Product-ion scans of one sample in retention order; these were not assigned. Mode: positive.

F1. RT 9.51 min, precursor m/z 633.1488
167.0480 4 / 223.0626 7 / 225.0563 9 / 285.0187 5 / 286.0099 5 / 286.9963 3 / 299.0624 6 / 300.0605 8 / 301.0607 9 / 355.0700 7 / 356.0718 9 / 357.0671 17 / 358.0693 7 / 359.0346 3 / 360.0274 3 / 361.0250 3 / 373.1019 5 / 633.1489 100

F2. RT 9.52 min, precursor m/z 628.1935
223.0596 47 / 224.0635 10 / 225.0432 27 / 226.0454 6 / 266.9942 7 / 281.0490 19 / 282.0514 8 / 285.0085 30 / 286.0105 8 / 287.0077 6 / 297.0850 6 / 299.0586 38 / 300.0616 10 / 301.0591 10 / 341.0184 7 / 355.0706 100 / 356.0699 26 / 357.0661 15 / 359.0288 11 / 360.0255 6 / 371.1005 15 / 625.0378 7

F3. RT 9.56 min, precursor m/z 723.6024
723.6019 100

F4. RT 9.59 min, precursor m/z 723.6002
723.6017 100

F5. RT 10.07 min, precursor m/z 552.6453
280.2633 6 / 282.2766 21 / 283.2762 5 / 296.2622 9 / 313.2823 5 / 550.6297 100 / 552.6385 6

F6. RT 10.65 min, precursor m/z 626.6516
190.9015 7 / 284.8120 4 / 291.9395 5 / 332.9599 4 / 393.9720 4 / 413.9805 4 / 415.9753 4 / 477.9937 4 / 478.9907 5 / 540.0121 4 / 541.0096 13 / 542.0071 3 / 559.0291 6 / 622.0309 6 / 623.0327 100 / 624.0326 74 / 625.0417 6

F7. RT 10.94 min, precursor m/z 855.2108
190.8987 5 / 223.0611 12 / 285.0114 7 / 299.0624 14 / 300.0609 11 / 355.0701 20 / 356.0685 19 / 357.0630 10 / 358.0738 5 / 359.0306 13 / 360.0302 7 / 361.0265 6 / 371.1017 9 / 374.0802 5 / 432.0899 5 / 445.1215 5 / 855.2086 100

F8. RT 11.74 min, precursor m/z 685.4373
237.1060 3 / 685.4365 100

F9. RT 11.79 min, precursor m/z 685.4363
685.4361 100

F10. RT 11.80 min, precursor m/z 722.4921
439.2024 3 / 495.2673 8 / 496.2682 3 / 551.3295 11 / 552.3326 4 / 607.3914 9 / 608.3964 5 / 663.4521 9 / 664.4552 3 / 685.4363 100 / 686.4400 22

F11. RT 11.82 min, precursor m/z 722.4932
295.8979 2 / 439.2038 3 / 495.2654 9 / 496.2681 4 / 551.3282 12 / 552.3293 6 / 607.3884 11 / 608.3959 4 / 663.4546 9 / 664.4606 4 / 685.4366 100 / 686.4390 26

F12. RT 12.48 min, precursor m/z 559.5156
173.9814 6 / 559.5170 100

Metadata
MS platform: maXis
Study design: Beverage samples (teas, coffees, juices, sodas, milks, beers, wines, fermented drinks) were profiled by untargeted LC-MS/MS after ethanol extraction. The study catalogues food metabolomes for a food ontology; there is no treatment design.
Run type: blank
Method: C18 UHPLC, positive mode, maXis Impact
Dataset: GFOP - Food - Beverage - plate28 beverage
Keywords: food, beverage, GFOP
